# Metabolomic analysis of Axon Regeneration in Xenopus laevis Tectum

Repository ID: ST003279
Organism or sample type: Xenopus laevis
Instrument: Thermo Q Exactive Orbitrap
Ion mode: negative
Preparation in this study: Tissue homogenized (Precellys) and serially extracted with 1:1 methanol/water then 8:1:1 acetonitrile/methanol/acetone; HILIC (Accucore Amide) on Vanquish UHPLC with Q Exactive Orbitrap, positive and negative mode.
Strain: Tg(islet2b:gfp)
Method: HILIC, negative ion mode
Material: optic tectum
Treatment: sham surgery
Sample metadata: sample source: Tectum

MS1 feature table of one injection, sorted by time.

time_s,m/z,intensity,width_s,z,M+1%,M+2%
250,248.9605,1.2e4,4,-,-,-
250,203.7987,8.7e3,6,-,-,-
250,179.9021,8.1e3,10,-,-,-
250,316.9481,7.4e3,4,-,-,-
250,137.0082,5.7e3,10,-,-,-
250,441.6818,4.4e3,4,-,-,-
250,177.8441,4.3e3,4,-,-,-
250,158.9778,4.0e3,10,-,-,-
250,238.9317,3.9e3,5,-,-,-
250,118.9297,3.7e3,6,-,-,-
250,170.9435,3.4e3,4,-,-,-
250,223.8492,3.3e3,5,-,-,-
250,87.7379,2.3e3,4,-,-,-
250,443.6786,2.1e3,6,-,-,-
250,119.9459,2.0e3,15,-,-,-
250,452.9234,1.6e3,6,-,-,-
250,332.9223,1.5e3,10,-,-,-
251,437.6876,1.4e3,8,-,-,-
253,789.5918,2.5e3,19,-,-,-
256,497.7265,2.6e3,9,-,-,-
256,87.7319,2.0e3,15,-,-,-
256,173.8673,1.9e3,12,-,-,-
256,501.7206,1.9e3,7,-,-,-
257,134.8651,2.1e4,7,-,-,-
257,82.9529,8.8e3,10,-,-,-
257,203.8440,4.4e3,15,-,-,-
257,94.9238,3.8e3,5,-,-,-
257,70.9448,2.4e3,7,-,-,-
257,157.8622,2.1e3,16,-,-,-
258,255.8222,4.0e4,5,-,-,-
258,257.8193,3.9e4,5,-,-,-
258,163.8386,3.0e4,6,-,-,-
258,134.8639,2.9e4,7,-,-,-
258,176.0421,2.5e4,4,-,-,-
258,180.9724,2.2e4,5,-,-,-
258,198.8079,1.8e4,5,-,-,-
258,248.9605,1.5e4,4,-,-,-
258,259.8164,1.4e4,6,-,-,-
258,219.8551,1.3e4,6,-,-,-
258,169.8732,1.3e4,8,-,-,-
258,128.9585,1.1e4,5,-,-,-
258,184.0740,1.0e4,4,-,-,-
258,174.9554,9.9e3,5,-,-,-
258,137.0082,8.7e3,4,-,-,-
258,179.9021,8.2e3,5,-,-,-
258,102.9556,8.0e3,5,-,-,-
258,171.8703,7.8e3,16,-,-,-
258,105.0182,7.3e3,4,-,-,-
258,92.9268,6.5e3,6,-,-,-
258,231.9315,6.0e3,7,-,-,-
258,189.9310,5.8e3,5,-,-,-
258,182.8961,5.7e3,7,-,-,-
258,93.0067,4.4e3,6,-,-,-
258,238.9316,4.3e3,8,-,-,-
258,163.8461,4.1e3,7,-,-,-
258,104.9527,3.9e3,5,-,-,-
258,170.9435,3.8e3,6,-,-,-
258,136.9089,3.4e3,6,-,-,-
258,146.9377,3.3e3,6,-,-,-
258,116.0028,2.9e3,7,-,-,-
258,179.8412,2.9e3,27,-,-,-
258,499.7236,2.8e3,9,-,-,-
258,72.9418,2.6e3,5,-,-,-
258,128.8770,2.5e3,6,-,-,-
258,195.8156,2.5e3,9,-,-,-
258,306.9194,2.1e3,14,-,-,-
258,117.9999,2.0e3,8,-,-,-
258,87.7353,1.6e3,18,-,-,-
258,87.7334,1.5e3,9,-,-,-
261,789.5759,1.9e3,10,-,-,-
262,789.5591,1.4e3,8,-,-,-
266,190.9279,1.9e4,4,-,-,-
266,180.9724,1.3e4,5,-,-,-
266,102.9556,3.9e3,7,-,-,-
266,108.9008,2.8e3,19,-,-,-
266,87.7270,1.6e3,13,-,-,-
268,132.8668,3.4e4,5,-,-,-
268,210.0614,1.2e4,17,-,-,-
268,209.0677,4.9e3,17,-,-,-
268,231.9315,4.3e3,19,-,-,-
268,421.2269,2.8e3,20,-,-,-
268,118.9297,2.6e3,22,-,-,-
268,87.7258,1.6e3,16,-,-,-
268,140.9118,1.5e3,5,-,-,-
268,789.5331,1.5e3,16,-,-,-
268,200.1188,1.4e3,18,-,-,-
268,201.0643,1.4e3,10,-,-,-
268,195.1062,1.3e3,14,-,-,-
269,158.8459,3.5e4,5,-,-,-
269,180.8990,1.6e4,8,-,-,-
269,184.0740,1.3e4,5,1,9,-
269,198.8079,1.2e4,10,-,-,-
269,259.8163,1.0e4,13,-,-,-
269,187.8603,5.1e3,6,-,-,-
269,568.2685,3.5e3,13,-,-,-
269,161.8490,2.9e3,13,-,-,-
269,256.8220,2.9e3,21,-,-,-
269,264.9346,2.7e3,8,-,-,-
269,175.0484,2.3e3,12,-,-,-
269,87.7289,2.1e3,22,-,-,-
